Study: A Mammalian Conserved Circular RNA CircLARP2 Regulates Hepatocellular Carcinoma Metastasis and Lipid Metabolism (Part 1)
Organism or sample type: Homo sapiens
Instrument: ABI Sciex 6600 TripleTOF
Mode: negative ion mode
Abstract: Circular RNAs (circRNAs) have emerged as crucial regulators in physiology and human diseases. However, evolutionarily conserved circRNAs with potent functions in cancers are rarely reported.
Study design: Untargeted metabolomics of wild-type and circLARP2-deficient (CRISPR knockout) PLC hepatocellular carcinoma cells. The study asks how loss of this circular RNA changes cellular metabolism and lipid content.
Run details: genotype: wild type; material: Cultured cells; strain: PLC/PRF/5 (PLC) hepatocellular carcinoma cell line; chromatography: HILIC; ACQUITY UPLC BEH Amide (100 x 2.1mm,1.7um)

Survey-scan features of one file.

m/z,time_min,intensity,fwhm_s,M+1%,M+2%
308.100,5.64,2.6e3,9,-,-
171.138,5.64,1.6e3,47,-,-
279.064,5.64,1.4e3,7,-,-
300.091,5.64,1.4e3,5,-,-
219.172,5.64,1.4e3,6,-,-
387.098,5.64,1.2e3,6,-,-
376.069,5.64,1.2e3,6,-,-
208.033,5.64,1.1e3,7,-,-
570.227,5.64,1.1e3,5,-,-
534.140,5.64,9.4e2,5,-,-
180.066,5.65,5.0e3,19,-,-
72.993,5.65,2.4e3,6,-,-
175.071,5.65,2.2e3,5,-,-
173.019,5.65,2.1e3,3,-,-
89.024,5.65,2.0e3,12,-,-
234.045,5.65,2.0e3,4,-,-
340.158,5.65,1.7e3,6,20,-
138.019,5.65,1.4e3,43,-,-
334.121,5.65,1.1e3,7,-,-
281.109,5.65,1.1e3,7,-,-
94.980,5.65,1.1e3,8,-,-
729.416,5.65,1.1e3,5,-,-
432.114,5.65,1.0e3,5,-,-
618.307,5.65,9.7e2,4,-,-
929.464,5.65,9.2e2,5,-,-
143.020,5.65,9.0e2,6,-,-
197.027,5.65,8.8e2,8,-,-
149.046,5.66,5.4e3,9,-,-
76.970,5.66,3.9e3,7,-,-
159.077,5.66,3.3e3,4,-,-
481.191,5.66,3.0e3,6,17,-
227.077,5.66,2.7e3,3,-,-
75.008,5.66,2.5e3,9,-,-
422.147,5.66,1.8e3,3,-,-
140.073,5.66,1.8e3,5,-,-
201.023,5.66,1.7e3,4,-,-
94.982,5.66,1.5e3,6,-,-
105.019,5.66,1.3e3,12,-,-
245.126,5.66,1.2e3,3,-,-
154.947,5.66,9.9e2,4,-,-
117.019,5.66,9.1e2,10,-,-
344.049,5.66,8.7e2,4,-,-
420.197,5.67,6.5e3,4,30,-
149.044,5.67,5.5e3,7,7,-
343.050,5.67,4.8e3,3,-,-
116.046,5.67,2.1e3,5,-,-
559.164,5.67,2.1e3,6,27,-
254.077,5.67,1.5e3,6,-,-
198.050,5.67,1.4e3,4,-,-
514.676,5.67,1.0e3,4,-,-
229.081,5.68,3.0e3,6,-,-
487.150,5.68,2.5e3,3,-,-
255.082,5.68,1.9e3,4,-,-
145.062,5.68,1.5e3,7,-,-
367.210,5.68,1.1e3,9,-,-
342.134,5.68,8.4e2,5,-,-
146.082,5.69,2.3e3,7,-,-
365.122,5.69,2.1e3,3,-,-
222.035,5.69,1.4e3,9,-,-
220.118,5.69,1.3e3,5,-,-
359.135,5.69,1.1e3,4,-,-
214.032,5.71,4.3e3,8,-,-
388.144,5.71,3.8e3,5,-,-
330.128,5.71,1.7e3,4,-,-
412.142,5.71,1.2e3,6,-,-
428.149,5.71,1.1e3,7,-,-
279.156,5.71,1.1e3,5,-,-
501.665,5.71,9.2e2,6,-,-
276.067,5.72,5.7e3,7,-,-
140.032,5.72,4.9e3,16,-,-
363.078,5.72,1.5e3,10,-,-
118.558,5.72,1.5e3,4,-,-
242.064,5.72,1.4e3,6,-,-
398.124,5.72,1.1e3,4,-,-
306.082,5.72,1.0e3,11,-,-
343.091,5.72,8.7e2,6,-,-
623.173,5.73,3.0e3,8,-,-
158.043,5.73,2.4e3,16,-,-
341.091,5.73,2.1e3,7,-,-
258.284,5.73,1.7e3,11,-,-
764.214,5.73,1.3e3,8,-,-
176.009,5.73,1.3e3,20,-,-
504.113,5.73,1.3e3,6,-,-
498.256,5.73,1.2e3,4,-,-
295.105,5.73,1.1e3,4,-,-
267.072,5.73,1.0e3,10,-,-
331.125,5.74,5.2e3,3,-,-
422.109,5.74,3.1e3,10,-,-
903.974,5.74,2.6e3,5,58,-
631.191,5.74,1.9e3,5,-,-
296.087,5.74,1.7e3,9,-,-
354.108,5.74,1.6e3,5,-,-
469.131,5.74,1.1e3,6,-,-
547.222,5.74,1.1e3,4,-,-
447.131,5.74,9.4e2,7,-,-
428.813,5.74,8.8e2,6,-,-
281.074,5.75,6.3e3,9,14,-
541.171,5.75,5.6e3,5,26,-
241.010,5.75,4.3e3,4,-,-
374.092,5.75,3.8e3,6,-,-
